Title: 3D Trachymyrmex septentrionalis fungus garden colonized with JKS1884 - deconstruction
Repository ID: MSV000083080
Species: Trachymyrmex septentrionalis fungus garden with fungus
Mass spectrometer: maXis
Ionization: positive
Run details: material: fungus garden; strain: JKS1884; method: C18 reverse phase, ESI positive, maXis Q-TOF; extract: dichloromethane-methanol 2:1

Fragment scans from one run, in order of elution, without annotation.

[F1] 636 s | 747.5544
s, > 25 %: [433.3068, 617.4151, 434.3093, 618.4190]
m, 5–25 %: [747.5482, 435.3120, 319.2232]
w, ≤ 5 %: [619.4251, 492.3242, 300.3254]

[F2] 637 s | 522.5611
s, > 25 %: [522.5620]
m, 5–25 %: [370.3704, 328.3586, 520.5826, 268.2978, 352.3549, 282.3151, 298.3128, 300.3280]
w, ≤ 5 %: [239.2421]

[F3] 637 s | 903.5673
s, > 25 %: [520.2464, 903.5602, 606.2802, 519.2397, 607.2844, 521.2456, 492.2510]
m, 5–25 %: [460.2236, 575.2578, 886.5556]

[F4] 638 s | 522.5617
s, > 25 %: [522.5677]
m, 5–25 %: [268.2950, 323.3274, 270.3199, 520.5823, 352.3541, 239.2402, 296.3332, 338.3676, 328.3621]

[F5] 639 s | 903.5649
s, > 25 %: [520.2477, 903.5676, 606.2869]
m, 5–25 %: [607.2863, 521.2546, 519.2381, 505.2147, 593.2690, 547.2663, 575.2557]

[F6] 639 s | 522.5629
s, > 25 %: [522.5594]
m, 5–25 %: [328.3564, 520.5819, 270.3121, 271.3192, 270.2799, 370.3629]
w, ≤ 5 %: [296.3313, 520.5307, 268.2976]

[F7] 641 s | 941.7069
s, > 25 %: [853.6166, 765.5233, 854.6166, 835.6036, 836.6110, 766.5323, 701.4963, 335.2214, 713.4957]
m, 5–25 %: [629.4705]

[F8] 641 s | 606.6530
s, > 25 %: [606.6561]
m, 5–25 %: [323.3333, 267.2705]
w, ≤ 5 %: [296.3282, 352.3891, 356.3801, 352.3660, 604.6726, 370.3690, 268.2678]

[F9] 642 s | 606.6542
s, > 25 %: [606.6550]
m, 5–25 %: [323.3338, 328.3596, 370.3690, 604.6897, 267.2691]
w, ≤ 5 %: [352.3893, 282.3155, 296.3366, 297.3351]

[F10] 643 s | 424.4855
s, > 25 %: [424.4831]
m, 5–25 %: [300.3236, 272.2933, 256.2983]
w, ≤ 5 %: [310.3479, 338.3716, 273.3079, 100.1098, 172.2179, 240.2710]

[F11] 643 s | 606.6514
s, > 25 %: [606.6548]
m, 5–25 %: [604.6621, 323.3272, 352.3890, 324.3372, 328.3577]
w, ≤ 5 %: [267.2672, 284.3278, 284.2960, 296.3288]

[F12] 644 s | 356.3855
s, > 25 %: [354.4058]
m, 5–25 %: [226.2520, 244.2664]
w, ≤ 5 %: [308.1848, 97.1093]

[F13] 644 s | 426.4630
s, > 25 %: [424.4877]
m, 5–25 %: [272.2966, 254.2860, 300.3246, 256.3035, 338.3778, 301.3250, 424.4099, 282.3059]
w, ≤ 5 %: [255.2859]

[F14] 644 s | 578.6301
s, > 25 %: [578.6380, 300.3244]
m, 5–25 %: [576.6423, 296.3252, 270.3144, 326.3742, 324.3430, 301.3286, 95.0860, 153.0134]

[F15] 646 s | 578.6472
s, > 25 %: [578.6505]
m, 5–25 %: [300.3210, 562.6531, 576.6019, 576.6461, 326.3636, 324.3584, 340.4222, 282.3260, 300.2679]

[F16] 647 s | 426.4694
s, > 25 %: [424.4861, 300.3281]
m, 5–25 %: [272.2961, 254.2819, 256.3022, 284.3271, 200.2313, 282.3184, 338.3767]

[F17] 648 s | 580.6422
s, > 25 %: [578.6277, 580.6423, 300.3268]
m, 5–25 %: [338.3779, 296.3284, 324.3615, 239.2395, 577.6538, 562.6227, 268.2949]

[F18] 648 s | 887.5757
s, > 25 %: [887.5694]
m, 5–25 %: [797.6268, 885.7359]
w, ≤ 5 %: [592.2960, 316.0692, 829.5557, 191.0177, 829.6021, 745.5621, 459.2205]

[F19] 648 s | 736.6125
s, > 25 %: [736.6187, 474.3745, 236.1539, 498.3826]
m, 5–25 %: [475.3805, 499.4083, 336.2242, 456.3793, 499.3716, 179.1420]

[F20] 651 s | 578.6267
s, > 25 %: [578.6303, 300.3249]
m, 5–25 %: [576.6429, 324.3619, 267.2678, 296.3367]
w, ≤ 5 %: [426.4655, 326.3304, 282.3040, 576.6063]

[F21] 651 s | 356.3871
s, > 25 %: [354.4088]
m, 5–25 %: [300.3261, 310.3445, 356.3832, 268.2990, 286.3120, 311.3485, 100.1096, 312.3405, 284.3364]

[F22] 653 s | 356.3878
s, > 25 %: [354.4082, 300.3283, 301.3295, 310.3479]
m, 5–25 %: [354.3753, 282.3236, 286.3030, 311.3448, 282.2995]
w, ≤ 5 %: [240.2700]

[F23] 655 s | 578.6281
s, > 25 %: [578.6316, 300.3241]
m, 5–25 %: [270.3176, 576.6348, 326.3744, 296.3276, 576.5939, 239.2344, 282.3207, 268.2959]

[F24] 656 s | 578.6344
s, > 25 %: [578.6270]
m, 5–25 %: [300.3200, 576.6395, 270.3118, 268.3002, 324.3567, 296.3331, 338.3738, 562.6268, 312.3628]

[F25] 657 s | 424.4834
s, > 25 %: [424.4853]
m, 5–25 %: [272.2910, 254.2827, 300.3322]
w, ≤ 5 %: [422.4403, 200.2354, 340.4071, 113.0999, 171.2043, 284.3188]

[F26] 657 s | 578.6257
s, > 25 %: [578.6292]
m, 5–25 %: [300.3272, 576.6483, 296.3364, 326.3777, 268.2967, 270.3344]
w, ≤ 5 %: [301.3316, 312.3565, 355.2845]

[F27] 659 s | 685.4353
s, > 25 %: [685.4388]
m, 5–25 %: [505.3427, 282.2787, 683.5806, 177.0844, 127.1128, 239.0307, 682.6458, 297.1287, 349.1699]

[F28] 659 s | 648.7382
s, > 25 %: [648.7457]
m, 5–25 %: [328.3639, 646.7175, 340.3903, 310.3474]
w, ≤ 5 %: [455.2350, 293.1508, 646.7728, 160.9541, 628.6334]

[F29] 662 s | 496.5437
s, > 25 %: [300.3247, 494.5658]
m, 5–25 %: [301.3294, 282.3154]
w, ≤ 5 %: [496.5403]

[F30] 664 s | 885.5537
s, > 25 %: [885.5465]
m, 5–25 %: [756.6418, 575.2731, 825.5215, 383.3180, 828.5637]
w, ≤ 5 %: [826.4517, 309.2108, 547.2792, 740.5802]
